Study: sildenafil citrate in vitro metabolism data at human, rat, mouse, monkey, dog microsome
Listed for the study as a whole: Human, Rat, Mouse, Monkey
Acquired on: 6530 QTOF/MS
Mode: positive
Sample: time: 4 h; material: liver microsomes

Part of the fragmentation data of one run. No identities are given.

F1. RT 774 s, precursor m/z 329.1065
{"msms": [[108.9668, 178], [128.8786, 611], [138.9189, 760], [144.1063, 355], [170.9231, 585], [172.8580, 819], [178.9010, 259], [207.1213, 241], [213.0049, 192], [214.8603, 562], [218.9676, 224], [224.8771, 999], [242.8951, 542], [260.9076, 557]]}

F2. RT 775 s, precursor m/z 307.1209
{"msms": [[118.0457, 293], [121.0275, 133], [133.0661, 281], [134.0018, 118], [146.0370, 325], [161.0595, 583], [162.0698, 141], [174.0339, 183], [189.0564, 355], [202.0289, 613], [202.9062, 198], [203.0318, 195], [217.0495, 999], [229.0511, 155]]}

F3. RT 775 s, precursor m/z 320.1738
{"msms": [[100.0483, 641], [101.0489, 999], [104.9438, 385], [130.9819, 213], [140.9127, 220], [160.9624, 141], [182.9167, 190], [184.9065, 187], [185.9346, 166], [200.9229, 260], [201.0555, 152], [202.9139, 696], [204.0077, 154], [220.9141, 286]]}

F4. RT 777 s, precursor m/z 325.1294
{"msms": [[121.0596, 78], [127.8749, 124], [140.9478, 84], [146.9355, 130], [160.9386, 112], [160.9772, 133], [178.9588, 77], [180.9024, 64], [184.8968, 156], [202.9083, 999], [220.9178, 330], [244.8755, 84], [244.9897, 82], [262.8887, 127]]}

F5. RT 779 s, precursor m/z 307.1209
{"msms": [[115.0540, 156], [118.0407, 220], [133.0648, 364], [146.0384, 269], [160.0498, 171], [161.0604, 575], [162.0582, 165], [173.0592, 108], [174.0332, 165], [189.0542, 352], [202.0287, 999], [217.0513, 941], [218.0544, 267], [229.0513, 238]]}

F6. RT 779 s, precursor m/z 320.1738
{"msms": [[100.0453, 470], [100.9183, 256], [104.9726, 449], [110.9680, 274], [121.9650, 228], [136.0793, 319], [136.9278, 280], [159.9129, 377], [172.9223, 651], [186.9237, 505], [197.0626, 532], [199.1129, 305], [200.9208, 262], [202.9108, 999]]}

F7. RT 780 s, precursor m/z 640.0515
{"msms": [[136.0623, 999], [137.0648, 234], [138.0688, 140], [176.9906, 170], [321.8605, 30], [376.6709, 33], [407.7567, 50], [449.7068, 29], [450.0331, 43], [489.9157, 34], [504.6672, 30], [509.5956, 45], [512.6844, 27], [515.1923, 37]]}

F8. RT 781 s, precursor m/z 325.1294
{"msms": [[106.9447, 230], [118.0725, 247], [134.9570, 244], [139.0735, 214], [140.9496, 160], [154.8914, 307], [161.9315, 178], [168.9192, 536], [175.8978, 225], [184.8981, 560], [200.9201, 259], [202.9077, 999], [220.9193, 879], [262.8987, 336]]}

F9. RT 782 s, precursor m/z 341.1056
{"msms": [[125.0757, 458], [140.0697, 370], [154.9658, 174], [158.9575, 265], [164.8713, 105], [183.9067, 194], [184.9267, 139], [196.8732, 242], [196.9742, 107], [202.9086, 999], [208.9321, 341], [220.9243, 698], [242.8818, 209], [295.1795, 109]]}

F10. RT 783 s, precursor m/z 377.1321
{"msms": [[101.0071, 563], [136.0451, 446], [154.9715, 459], [185.9664, 602], [211.1048, 424], [224.8729, 518], [255.0841, 529], [255.1249, 431], [260.9044, 710], [272.8459, 533], [283.1272, 678], [284.1336, 999], [292.8021, 511], [313.1627, 576]]}

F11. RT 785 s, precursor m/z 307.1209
{"msms": [[105.0675, 83], [118.0434, 198], [133.0681, 369], [134.0678, 195], [145.0296, 98], [146.0373, 351], [161.0616, 497], [162.0621, 102], [174.0345, 275], [189.0547, 331], [202.0267, 999], [202.9048, 88], [217.0518, 651], [218.0505, 155]]}

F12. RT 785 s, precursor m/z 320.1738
{"msms": [[100.0446, 558], [121.0556, 325], [133.0691, 484], [136.1134, 381], [148.8902, 999], [173.0604, 690], [184.8970, 819], [185.0231, 361], [196.9668, 343], [202.9084, 518], [204.8942, 381], [218.9471, 387], [244.8765, 453], [255.8499, 447]]}

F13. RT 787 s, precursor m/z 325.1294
{"msms": [[102.9424, 267], [142.9616, 352], [144.9388, 267], [162.9641, 183], [176.8860, 111], [180.9352, 95], [184.8980, 173], [188.9274, 140], [199.0143, 95], [202.9064, 999], [204.8982, 186], [220.9240, 794], [234.8213, 119], [244.8767, 206]]}

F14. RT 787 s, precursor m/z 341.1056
{"msms": [[111.0117, 102], [122.9147, 122], [126.8753, 94], [137.1040, 48], [184.0143, 104], [184.8983, 231], [193.9333, 259], [194.8741, 127], [194.9310, 241], [202.9093, 999], [220.9197, 298], [224.8546, 47], [252.0029, 104], [281.8239, 47]]}

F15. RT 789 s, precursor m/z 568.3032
{"msms": [[108.0458, 647], [136.0717, 218], [197.0906, 366], [243.1429, 219], [264.0450, 528], [277.8214, 999], [356.8300, 219], [364.8856, 332], [380.9887, 345], [419.8851, 404], [437.1311, 632], [437.1939, 218], [450.0115, 195], [550.3451, 205]]}

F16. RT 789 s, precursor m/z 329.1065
{"msms": [[109.0592, 289], [112.9669, 395], [120.9482, 414], [124.0579, 342], [128.9468, 999], [134.8858, 407], [141.9161, 176], [150.9090, 234], [164.8876, 170], [166.9215, 316], [192.9833, 193], [202.9025, 213], [232.8606, 408], [242.8856, 378]]}

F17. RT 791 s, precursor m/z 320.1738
{"msms": [[100.0487, 380], [101.0476, 230], [140.9166, 161], [140.9562, 152], [142.9216, 148], [176.9546, 197], [184.9055, 113], [195.0179, 113], [197.9520, 126], [202.9095, 999], [206.8821, 178], [234.9172, 136], [256.1280, 237], [317.8595, 144]]}

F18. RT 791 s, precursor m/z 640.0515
{"msms": [[136.0630, 999], [136.1717, 65], [137.0624, 135], [267.8490, 54], [312.0588, 48], [332.9462, 33], [340.1345, 138], [360.3566, 71], [410.0284, 90], [464.7190, 39], [505.7906, 161], [507.9995, 67], [518.7519, 35], [526.1059, 45]]}

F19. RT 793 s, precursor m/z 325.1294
{"msms": [[108.9624, 126], [114.9691, 160], [123.0819, 120], [130.9963, 149], [159.0428, 144], [172.0955, 180], [176.9583, 268], [177.8855, 337], [184.9351, 117], [202.9082, 999], [209.8782, 77], [220.9148, 506], [226.9113, 111], [262.8785, 195]]}

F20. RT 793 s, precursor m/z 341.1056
{"msms": [[111.0134, 684], [124.9866, 262], [125.0207, 333], [130.1645, 253], [140.9165, 872], [174.9646, 999], [178.8974, 728], [178.9389, 325], [180.9311, 322], [184.8941, 251], [202.9129, 815], [220.9252, 285], [222.9121, 333], [246.8804, 115]]}

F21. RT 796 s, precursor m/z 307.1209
{"msms": [[103.0537, 103], [118.0422, 346], [119.0423, 91], [133.0643, 278], [133.9994, 159], [146.0376, 133], [161.0607, 841], [174.0322, 240], [189.0563, 320], [190.0597, 120], [202.0289, 497], [202.9108, 169], [217.0525, 999], [218.0549, 230]]}

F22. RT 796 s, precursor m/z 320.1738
{"msms": [[107.0431, 539], [110.0284, 511], [116.9674, 632], [126.9421, 401], [149.9156, 553], [156.9625, 770], [157.0694, 529], [162.9250, 615], [180.9291, 491], [183.9065, 421], [184.9014, 734], [186.9044, 999], [198.9280, 693], [202.9132, 846]]}

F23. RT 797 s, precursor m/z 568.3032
{"msms": [[115.0880, 315], [129.1030, 351], [136.0596, 298], [168.1000, 999], [187.0903, 302], [218.0826, 267], [221.1195, 258], [270.1198, 306], [367.7990, 309], [378.9343, 284], [405.0465, 488], [409.7334, 316], [420.8578, 307], [422.2271, 479]]}

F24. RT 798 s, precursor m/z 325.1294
{"msms": [[105.0724, 143], [154.9567, 207], [161.9642, 91], [162.8733, 132], [179.0809, 162], [182.1121, 369], [194.9035, 102], [196.9682, 236], [202.9072, 999], [204.8989, 183], [219.0908, 85], [220.9198, 527], [244.8782, 154], [288.8531, 130]]}

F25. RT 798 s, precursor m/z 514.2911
{"msms": [[143.0833, 509], [182.9043, 508], [198.1225, 660], [251.0991, 733], [294.8221, 382], [324.8913, 701], [335.8860, 529], [338.8815, 773], [345.8168, 585], [367.8504, 782], [368.8372, 902], [387.8210, 843], [392.8075, 477], [409.7827, 999]]}

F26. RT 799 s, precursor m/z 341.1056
{"msms": [[109.9839, 408], [110.1069, 190], [134.9571, 205], [138.9357, 159], [138.9817, 218], [177.0789, 229], [183.0620, 283], [196.9669, 348], [202.9098, 999], [204.9068, 203], [206.8982, 139], [208.9326, 162], [220.9169, 293], [222.9104, 129]]}

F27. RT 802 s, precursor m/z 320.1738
{"msms": [[100.0475, 999], [117.0340, 151], [140.9576, 110], [149.0225, 98], [160.0752, 202], [172.9134, 88], [182.9129, 95], [184.9015, 383], [186.9142, 166], [199.9255, 100], [200.9396, 107], [202.9082, 419], [241.0438, 128], [244.8630, 123]]}

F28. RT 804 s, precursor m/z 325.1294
{"msms": [[100.9623, 90], [110.9629, 334], [121.9571, 108], [140.9547, 175], [168.9048, 104], [171.8679, 97], [175.1022, 75], [183.0177, 104], [186.9140, 142], [197.0966, 70], [202.0391, 178], [202.9076, 999], [204.9201, 67], [220.9146, 140]]}

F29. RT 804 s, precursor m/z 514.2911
{"msms": [[100.0470, 999], [113.0251, 338], [117.0524, 153], [133.0768, 350], [161.0784, 126], [210.0177, 317], [229.0190, 202], [274.9041, 125], [284.8292, 150], [288.8457, 130], [316.8351, 292], [364.8124, 352], [392.8133, 196], [452.7777, 217]]}

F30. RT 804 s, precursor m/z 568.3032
{"msms": [[117.0515, 367], [120.0755, 999], [127.9712, 951], [225.1830, 326], [257.1528, 341], [288.9167, 552], [324.9233, 496], [330.4020, 185], [360.0296, 216], [370.7721, 251], [372.8481, 253], [388.0510, 153], [439.1323, 229], [444.2985, 166]]}

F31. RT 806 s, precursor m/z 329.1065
{"msms": [[122.9634, 448], [128.8660, 427], [129.0712, 569], [136.0532, 377], [138.9625, 431], [154.8820, 465], [156.8847, 641], [156.9703, 473], [160.9210, 999], [175.0779, 743], [207.0356, 755], [212.8709, 483], [242.8902, 731], [246.9342, 588]]}

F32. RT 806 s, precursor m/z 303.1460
{"msms": [[109.9643, 329], [118.0434, 680], [133.0646, 473], [140.9193, 521], [140.9530, 309], [146.0389, 734], [154.0077, 289], [156.9547, 239], [161.0599, 879], [188.0425, 264], [189.0566, 999], [202.0261, 535], [216.0448, 215], [217.0501, 551]]}

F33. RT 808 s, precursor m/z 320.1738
{"msms": [[100.0459, 753], [100.8959, 456], [104.0541, 297], [118.0876, 389], [125.0580, 499], [128.9640, 542], [129.9987, 493], [139.9607, 206], [140.9587, 246], [142.9443, 814], [144.9192, 356], [182.9056, 399], [184.8984, 746], [202.9092, 999]]}

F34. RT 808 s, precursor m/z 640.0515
{"msms": [[136.0618, 999], [136.1142, 50], [137.0563, 143], [214.1180, 125], [229.1220, 49], [244.2824, 36], [270.8612, 154], [288.1737, 38], [330.0721, 50], [414.9925, 58], [429.0325, 38], [505.0333, 47], [508.0179, 39], [558.2863, 87]]}

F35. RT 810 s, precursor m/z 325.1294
{"msms": [[101.0245, 109], [127.8735, 101], [128.9429, 170], [133.0952, 95], [134.9550, 151], [184.8967, 147], [186.9056, 226], [190.0492, 215], [202.9087, 999], [210.1262, 115], [218.8854, 129], [220.9202, 334], [220.9660, 106], [254.8431, 96]]}

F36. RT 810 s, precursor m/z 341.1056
{"msms": [[120.9530, 111], [124.0593, 257], [138.9145, 352], [139.0864, 144], [139.9775, 128], [178.9011, 317], [178.9816, 205], [189.9246, 77], [202.9140, 999], [207.0133, 184], [220.9196, 597], [221.0883, 115], [244.0617, 246], [281.0103, 165]]}

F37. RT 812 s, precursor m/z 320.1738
{"msms": [[100.0454, 936], [133.0501, 139], [138.9660, 288], [140.9589, 172], [144.9161, 146], [146.9155, 220], [153.9166, 161], [169.9381, 127], [176.9629, 162], [186.0956, 168], [186.9112, 243], [202.9080, 999], [217.1210, 144], [222.1290, 452]]}

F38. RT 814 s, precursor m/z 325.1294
{"msms": [[111.0400, 129], [117.0218, 151], [119.0522, 147], [120.9548, 449], [127.8724, 104], [133.9846, 155], [166.9019, 96], [167.0803, 230], [171.8697, 202], [174.9591, 224], [184.8938, 215], [199.8783, 389], [202.9098, 999], [219.8866, 108]]}

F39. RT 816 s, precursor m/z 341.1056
{"msms": [[114.9418, 224], [148.9685, 184], [157.1199, 348], [161.9319, 768], [166.9600, 275], [170.9490, 362], [184.9025, 426], [202.9103, 999], [204.0915, 383], [204.9024, 605], [206.9047, 513], [246.9120, 695], [248.9170, 222], [251.9837, 234]]}

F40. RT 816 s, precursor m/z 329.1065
{"msms": [[112.9661, 524], [118.9221, 783], [150.9586, 787], [174.9684, 411], [175.0642, 389], [175.8813, 295], [179.0778, 598], [187.9897, 438], [198.9229, 556], [216.9082, 655], [224.8824, 999], [236.8839, 444], [242.8851, 339], [252.1165, 323]]}

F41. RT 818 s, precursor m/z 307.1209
{"msms": [[103.0517, 118], [105.0676, 174], [118.0433, 394], [133.0657, 382], [134.0013, 150], [134.0703, 116], [146.0364, 479], [161.0621, 489], [174.0341, 235], [189.0573, 476], [202.0289, 656], [202.9097, 110], [217.0498, 999], [218.0502, 201]]}

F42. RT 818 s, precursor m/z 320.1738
{"msms": [[100.0466, 999], [101.0256, 265], [105.0715, 345], [120.9498, 247], [140.9638, 291], [141.9109, 238], [143.0271, 284], [144.9120, 221], [180.9262, 295], [190.0638, 281], [197.0507, 307], [202.9106, 554], [215.0709, 275], [220.9133, 253]]}

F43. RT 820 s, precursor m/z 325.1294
{"msms": [[123.0814, 372], [128.8744, 397], [130.9606, 258], [146.9185, 171], [148.9027, 272], [152.0288, 268], [161.8977, 158], [176.9098, 476], [180.9559, 307], [184.8972, 416], [192.8750, 463], [202.9156, 999], [222.9249, 635], [248.8913, 358]]}

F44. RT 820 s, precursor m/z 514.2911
{"msms": [[100.0482, 999], [148.0489, 150], [187.0682, 280], [220.9930, 217], [221.0335, 64], [266.8924, 307], [286.9027, 231], [300.1718, 64], [379.8360, 170], [380.2210, 185], [386.9324, 102], [458.1454, 65], [484.1682, 72], [505.3743, 71]]}

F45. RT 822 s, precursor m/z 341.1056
{"msms": [[108.9600, 75], [129.0145, 98], [142.9375, 99], [166.9659, 89], [180.9217, 122], [182.9188, 160], [184.2107, 71], [202.9106, 999], [204.9209, 117], [222.8697, 256], [242.8754, 71], [246.8707, 92], [262.8861, 213], [265.8251, 180]]}

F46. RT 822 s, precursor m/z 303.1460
{"msms": [[102.9463, 786], [110.9647, 556], [128.9424, 538], [140.9102, 501], [145.0255, 485], [146.0393, 585], [148.1219, 590], [156.9561, 999], [170.0358, 938], [174.0267, 603], [189.0574, 753], [203.0459, 647], [229.0489, 787], [229.7812, 505]]}

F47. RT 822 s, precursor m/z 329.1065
{"msms": [[109.0723, 507], [114.8815, 496], [118.9188, 588], [126.9486, 555], [131.9748, 500], [136.9283, 832], [150.9099, 758], [158.9835, 999], [164.9304, 654], [166.9706, 507], [174.0716, 427], [187.1138, 724], [242.8914, 644], [288.8908, 685]]}

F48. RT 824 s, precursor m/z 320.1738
{"msms": [[100.0463, 999], [100.9636, 273], [105.0711, 114], [106.0270, 81], [112.0753, 122], [128.0248, 162], [144.9952, 77], [146.9259, 269], [157.9872, 98], [168.9070, 202], [188.9176, 51], [202.9111, 847], [227.0375, 42], [244.7361, 67]]}

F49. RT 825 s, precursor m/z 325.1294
{"msms": [[111.8745, 213], [114.9817, 202], [128.8694, 179], [128.9567, 116], [138.9202, 228], [181.8717, 123], [186.9056, 155], [202.9049, 999], [202.9697, 223], [220.9218, 413], [244.8792, 233], [262.8920, 194], [267.8372, 134], [302.8225, 200]]}

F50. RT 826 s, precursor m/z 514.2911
{"msms": [[100.0499, 999], [141.0508, 370], [161.9891, 307], [174.0952, 225], [217.0523, 408], [294.9747, 175], [296.9185, 163], [306.0959, 161], [321.8335, 406], [327.9122, 629], [338.1614, 235], [340.8735, 353], [376.8480, 208], [416.7870, 146]]}

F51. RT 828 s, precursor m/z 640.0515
{"msms": [[136.0616, 999], [137.0655, 35], [171.1122, 81], [177.1267, 30], [198.1165, 39], [285.1014, 39], [312.0376, 164], [399.3673, 64], [417.7129, 32], [428.0332, 145], [442.1566, 44], [454.8575, 85], [454.9396, 50], [612.1133, 48]]}

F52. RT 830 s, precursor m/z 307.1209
{"msms": [[103.0552, 233], [118.0417, 128], [133.0666, 329], [140.9558, 129], [146.0358, 504], [158.0309, 134], [161.0595, 381], [162.0702, 91], [174.0354, 163], [189.0529, 220], [202.0277, 559], [202.9062, 221], [217.0510, 999], [218.0513, 142]]}

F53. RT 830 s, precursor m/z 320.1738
{"msms": [[100.9738, 534], [120.9521, 188], [126.9210, 110], [154.9468, 100], [155.8971, 147], [161.0529, 247], [164.9371, 122], [171.0696, 179], [184.8990, 281], [186.9162, 140], [202.9059, 999], [218.9357, 163], [219.0276, 151], [220.9132, 532]]}

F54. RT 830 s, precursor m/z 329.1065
{"msms": [[105.0716, 264], [107.0770, 605], [114.0159, 348], [119.0346, 448], [129.0496, 367], [137.0616, 412], [153.0692, 422], [156.8752, 518], [162.9175, 360], [174.8626, 278], [212.8557, 704], [242.8814, 292], [248.8044, 999], [253.0147, 405]]}

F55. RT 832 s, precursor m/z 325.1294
{"msms": [[131.9271, 313], [132.9508, 436], [136.0621, 165], [158.8878, 150], [160.9295, 174], [169.8989, 166], [172.0867, 271], [175.0622, 233], [184.9026, 999], [196.9557, 206], [202.9049, 799], [204.9032, 185], [220.9191, 383], [244.8695, 207]]}

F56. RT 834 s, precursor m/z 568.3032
{"msms": [[100.0466, 570], [103.0406, 999], [125.0701, 309], [171.0690, 159], [196.1066, 339], [305.0935, 243], [307.0740, 145], [310.8349, 118], [327.0800, 252], [339.3896, 164], [351.0954, 109], [356.7235, 117], [359.8290, 145], [398.4446, 112]]}

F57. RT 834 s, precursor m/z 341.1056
{"msms": [[120.9554, 97], [127.0061, 90], [128.9449, 186], [129.0511, 363], [133.0057, 160], [133.0975, 195], [154.9741, 133], [182.9124, 234], [183.0405, 130], [202.9088, 999], [209.9502, 101], [220.9214, 656], [246.9152, 238], [282.9052, 223]]}

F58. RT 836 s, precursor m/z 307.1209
{"msms": [[103.0579, 89], [118.0427, 151], [133.0657, 322], [134.0022, 90], [146.0353, 205], [149.0219, 89], [161.0606, 724], [162.0680, 94], [174.0336, 259], [189.0550, 391], [202.0280, 479], [203.0333, 84], [217.0508, 999], [218.0553, 161]]}

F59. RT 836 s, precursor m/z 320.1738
{"msms": [[100.0466, 857], [110.0979, 856], [110.9740, 564], [113.9487, 739], [120.9164, 888], [137.1049, 573], [139.9997, 462], [156.9550, 473], [176.9193, 833], [182.9099, 884], [186.9252, 999], [192.9035, 554], [196.9637, 681], [202.9096, 852]]}

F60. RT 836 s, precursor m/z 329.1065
{"msms": [[102.9407, 999], [112.1100, 296], [114.8946, 264], [115.1037, 551], [128.8710, 333], [138.9679, 361], [144.9202, 420], [164.9672, 273], [166.0161, 504], [172.8557, 287], [180.9336, 235], [242.8848, 271], [284.8647, 443], [307.8513, 630]]}

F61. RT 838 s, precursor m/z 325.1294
{"msms": [[120.9581, 406], [128.8785, 158], [130.8938, 177], [134.9649, 254], [138.9668, 229], [153.9906, 164], [161.1366, 264], [178.8797, 176], [202.9134, 999], [216.0645, 213], [220.8728, 199], [220.9165, 408], [224.9189, 177], [229.8725, 274]]}

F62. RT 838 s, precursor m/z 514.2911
{"msms": [[100.0469, 474], [125.0642, 612], [136.0640, 203], [152.0946, 999], [162.1565, 122], [261.1942, 254], [325.7300, 362], [337.0493, 482], [355.0616, 118], [365.9490, 313], [380.8897, 567], [410.8328, 164], [422.8139, 177], [485.7571, 123]]}

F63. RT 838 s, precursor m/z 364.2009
{"msms": [[101.0491, 566], [115.9096, 508], [164.0728, 815], [176.9502, 734], [179.9792, 333], [182.9940, 999], [186.9028, 474], [193.0660, 509], [199.1480, 470], [202.9039, 781], [204.0335, 341], [217.9446, 951], [220.9081, 325], [233.8703, 324]]}

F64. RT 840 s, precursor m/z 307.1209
{"msms": [[105.0687, 91], [118.0414, 379], [119.0351, 102], [133.0647, 330], [134.0052, 108], [144.9403, 73], [146.0365, 290], [160.0510, 73], [161.0610, 617], [174.0342, 105], [189.0561, 425], [202.0279, 809], [217.0498, 999], [218.0546, 394]]}

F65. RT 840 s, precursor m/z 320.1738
{"msms": [[100.0459, 999], [113.0048, 195], [125.0632, 653], [128.9448, 141], [139.9721, 168], [144.0568, 193], [144.9265, 132], [160.9564, 382], [170.9926, 230], [174.9402, 145], [188.9052, 185], [196.9585, 149], [202.9111, 266], [248.8736, 168]]}

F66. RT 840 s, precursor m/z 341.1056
{"msms": [[105.9578, 854], [108.9577, 740], [120.9506, 515], [140.0705, 600], [150.9633, 335], [155.9217, 244], [160.9570, 255], [162.8948, 329], [184.0991, 281], [186.0972, 278], [202.9144, 999], [214.8672, 290], [220.9187, 900], [244.8695, 386]]}

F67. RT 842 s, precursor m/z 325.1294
{"msms": [[109.0626, 570], [114.9672, 481], [135.0877, 524], [137.9286, 370], [139.9145, 351], [148.9072, 385], [150.0477, 590], [163.0106, 817], [164.9099, 345], [173.1000, 629], [191.8963, 493], [202.9104, 999], [222.9228, 371], [254.8396, 460]]}

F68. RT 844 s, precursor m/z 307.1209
{"msms": [[118.0423, 377], [133.0652, 351], [134.0003, 107], [145.0644, 126], [146.0383, 277], [161.0620, 605], [174.0351, 155], [189.0522, 185], [190.0586, 87], [202.0260, 426], [202.9111, 200], [217.0517, 999], [218.0527, 193], [229.0460, 100]]}

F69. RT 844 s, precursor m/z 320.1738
{"msms": [[100.0477, 374], [113.9834, 376], [114.9874, 333], [123.9473, 405], [124.9539, 222], [131.9927, 391], [161.0558, 281], [183.0675, 216], [186.9063, 281], [202.9047, 999], [205.0465, 313], [220.9199, 252], [233.0415, 291], [244.8804, 237]]}

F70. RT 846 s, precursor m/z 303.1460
{"msms": [[103.0536, 227], [113.9368, 142], [118.0397, 111], [133.9966, 270], [145.0668, 116], [146.0418, 131], [161.0593, 487], [167.8608, 202], [172.0528, 117], [182.9123, 96], [189.0575, 340], [201.0877, 132], [202.0254, 355], [217.0514, 999]]}

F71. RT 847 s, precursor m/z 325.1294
{"msms": [[106.9500, 238], [109.8860, 183], [128.9599, 673], [140.9135, 129], [142.0854, 141], [154.9691, 141], [161.0051, 182], [170.9644, 126], [171.8714, 211], [193.0767, 128], [193.9071, 208], [202.9091, 999], [210.8858, 115], [220.9208, 432]]}

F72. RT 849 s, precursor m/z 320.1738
{"msms": [[100.0474, 999], [101.0618, 222], [120.9509, 110], [130.9606, 131], [150.8331, 149], [159.0380, 90], [184.8970, 152], [193.9086, 256], [198.9448, 202], [202.9077, 261], [217.0481, 636], [220.9283, 86], [232.1208, 136], [266.8071, 161]]}

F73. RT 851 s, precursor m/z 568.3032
{"msms": [[100.0467, 999], [117.0509, 318], [140.0307, 602], [163.0755, 164], [284.9221, 390], [333.1231, 142], [344.8973, 965], [348.9530, 180], [404.8694, 220], [414.8052, 412], [434.2494, 179], [443.8291, 196], [550.1379, 143], [560.1928, 208]]}

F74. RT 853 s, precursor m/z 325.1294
{"msms": [[100.9351, 163], [117.0373, 243], [128.8730, 308], [130.0674, 145], [141.0109, 257], [162.9978, 298], [166.9597, 234], [170.9307, 154], [171.8621, 156], [172.9308, 191], [182.9253, 251], [202.9091, 999], [210.0903, 290], [220.9194, 304]]}

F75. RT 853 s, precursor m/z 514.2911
{"msms": [[100.0469, 999], [161.0769, 776], [222.9368, 217], [272.9995, 523], [277.1526, 137], [277.8471, 297], [299.1089, 251], [311.1921, 369], [311.2531, 117], [313.1504, 202], [358.7976, 127], [369.2221, 196], [373.4080, 142], [418.9277, 137]]}

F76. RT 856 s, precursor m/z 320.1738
{"msms": [[100.0499, 999], [111.0414, 181], [115.0342, 103], [144.9132, 118], [146.8382, 383], [149.0299, 203], [160.9136, 218], [161.0627, 553], [163.9233, 223], [177.0200, 435], [185.0625, 106], [202.9123, 845], [231.9930, 168], [244.8852, 113]]}

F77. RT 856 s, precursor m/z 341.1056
{"msms": [[112.1095, 222], [121.9901, 280], [137.9261, 327], [140.9476, 226], [190.9587, 184], [199.0060, 184], [202.9098, 999], [203.9146, 358], [220.9212, 457], [222.8675, 612], [244.8892, 280], [246.8055, 265], [248.9028, 188], [321.8113, 257]]}

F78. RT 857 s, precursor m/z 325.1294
{"msms": [[176.8833, 120], [184.8991, 204], [193.8849, 66], [194.8739, 67], [202.9066, 999], [204.8895, 206], [206.1829, 61], [209.8791, 170], [209.9426, 193], [218.9288, 129], [220.9193, 244], [221.0161, 81], [311.8031, 103], [321.8213, 251]]}

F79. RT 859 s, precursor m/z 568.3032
{"msms": [[136.0601, 999], [179.1254, 139], [191.0679, 127], [214.0725, 265], [284.9253, 197], [295.1550, 373], [301.8899, 327], [329.0841, 188], [334.0246, 163], [410.8036, 288], [417.9228, 349], [419.7573, 534], [434.8442, 141], [541.2273, 230]]}

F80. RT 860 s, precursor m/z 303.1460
{"msms": [[107.8907, 131], [118.0367, 148], [146.0346, 525], [161.0613, 362], [174.0264, 194], [174.0633, 156], [183.8853, 168], [189.0517, 420], [202.0277, 952], [203.0701, 292], [217.0527, 999], [219.7598, 619], [219.9320, 156], [229.0462, 207]]}

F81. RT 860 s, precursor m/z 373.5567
{"msms": [[108.0434, 905], [119.0326, 504], [132.9001, 254], [136.0596, 243], [173.0967, 862], [182.9310, 469], [211.1214, 774], [213.0806, 407], [232.8677, 296], [243.9515, 298], [274.8395, 546], [280.8742, 620], [284.1285, 999], [292.8531, 567]]}

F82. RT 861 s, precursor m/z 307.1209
{"msms": [[105.0680, 110], [118.0424, 348], [133.0682, 340], [145.0605, 117], [146.0361, 338], [151.0390, 117], [160.0496, 142], [161.0599, 684], [171.0484, 103], [189.0549, 259], [202.0287, 999], [202.9071, 287], [217.0520, 991], [218.0557, 235]]}

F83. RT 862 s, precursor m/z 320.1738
{"msms": [[100.0451, 999], [103.0542, 120], [118.0082, 214], [120.9505, 107], [128.9520, 198], [132.8989, 286], [150.9531, 285], [182.9135, 218], [184.9062, 321], [198.8970, 122], [202.9079, 558], [229.0393, 159], [255.0062, 143], [275.0286, 177]]}

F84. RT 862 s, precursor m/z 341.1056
{"msms": [[100.9687, 198], [134.9590, 392], [136.0711, 160], [140.9575, 276], [153.9959, 166], [163.9092, 187], [177.9018, 137], [182.9328, 386], [184.8951, 242], [188.9441, 208], [189.1250, 549], [202.9087, 488], [202.9857, 133], [220.9152, 999]]}

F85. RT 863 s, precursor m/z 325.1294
{"msms": [[100.9527, 119], [127.8770, 224], [128.8628, 121], [138.9599, 212], [151.1093, 205], [178.9303, 387], [182.9135, 251], [202.9102, 999], [211.8948, 289], [217.0612, 153], [219.8817, 282], [220.8719, 220], [220.9154, 763], [240.8554, 128]]}

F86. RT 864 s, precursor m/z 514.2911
{"msms": [[117.0520, 999], [145.0717, 358], [173.0548, 338], [227.1478, 233], [244.9881, 386], [279.0474, 230], [283.1147, 357], [319.1598, 419], [334.8105, 374], [335.2399, 481], [352.8391, 274], [376.8310, 341], [383.1843, 605], [396.8518, 274]]}

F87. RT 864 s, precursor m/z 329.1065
{"msms": [[102.0132, 999], [105.0618, 168], [110.9254, 122], [119.0186, 386], [120.0423, 420], [120.0756, 119], [120.9500, 230], [134.0490, 326], [140.9582, 136], [152.9022, 254], [156.8869, 301], [178.9571, 380], [182.9209, 100], [199.0706, 399]]}

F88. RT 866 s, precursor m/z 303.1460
{"msms": [[114.9946, 289], [116.9733, 538], [122.9685, 999], [123.0834, 916], [132.9151, 317], [140.9574, 608], [156.9595, 407], [163.1058, 347], [182.9066, 460], [189.0493, 418], [192.0439, 385], [199.0441, 264], [202.0589, 380], [230.8562, 347]]}

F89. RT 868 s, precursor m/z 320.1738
{"msms": [[100.0477, 999], [101.0462, 354], [109.9699, 240], [117.9565, 236], [124.0798, 213], [140.9495, 265], [168.8995, 401], [184.8933, 270], [185.0691, 167], [193.9033, 170], [202.9110, 345], [222.8839, 155], [256.8336, 310], [268.8508, 190]]}

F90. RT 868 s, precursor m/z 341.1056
{"msms": [[100.9327, 101], [108.0403, 198], [108.9763, 280], [142.9223, 105], [156.8876, 183], [157.0873, 134], [178.0187, 125], [184.9053, 173], [202.9143, 999], [204.9026, 86], [209.1275, 99], [220.9171, 158], [280.8971, 76], [281.8205, 89]]}

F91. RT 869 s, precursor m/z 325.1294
{"msms": [[127.8991, 130], [145.0966, 109], [145.1199, 74], [150.9634, 72], [154.9090, 148], [159.0940, 250], [160.9170, 236], [168.8940, 148], [187.0681, 113], [200.9258, 112], [202.9089, 999], [204.9377, 158], [220.9168, 269], [271.1500, 123]]}
